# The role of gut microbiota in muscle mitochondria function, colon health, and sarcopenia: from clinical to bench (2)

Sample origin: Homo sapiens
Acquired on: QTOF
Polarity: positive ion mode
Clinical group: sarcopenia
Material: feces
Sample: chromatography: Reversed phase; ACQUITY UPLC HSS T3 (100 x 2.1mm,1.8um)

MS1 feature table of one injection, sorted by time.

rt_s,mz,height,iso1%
118,109.991,5.4e2,-
118,382.090,4.5e2,-
118,257.091,4.2e2,-
118,439.123,4.0e2,-
118,259.123,3.7e2,-
118,241.113,3.6e2,-
118,132.066,3.1e2,-
118,379.114,3.1e2,-
118,370.101,2.9e2,-
118,185.041,2.8e2,-
118,55.055,1.1e3,-
118,218.118,1.0e3,-
118,98.536,9.4e2,-
118,287.045,7.0e2,-
118,302.170,6.1e2,-
118,111.061,6.0e2,-
118,291.038,5.4e2,-
118,311.128,5.3e2,-
118,275.065,5.2e2,-
118,283.020,4.9e2,-
118,375.071,4.9e2,-
118,386.112,4.7e2,-
118,434.175,4.4e2,-
118,402.072,4.3e2,-
118,311.090,3.9e2,-
118,106.084,3.6e2,-
118,264.069,2.8e2,-
118,153.996,2.5e2,-
119,282.192,1.0e3,-
119,295.011,1.0e3,-
119,231.019,8.3e2,-
119,212.059,7.1e2,-
119,373.030,7.0e2,-
119,389.007,7.0e2,-
119,242.113,5.6e2,-
119,351.084,5.4e2,-
119,455.100,5.3e2,-
119,316.058,5.1e2,-
119,271.034,4.9e2,-
119,173.999,4.6e2,-
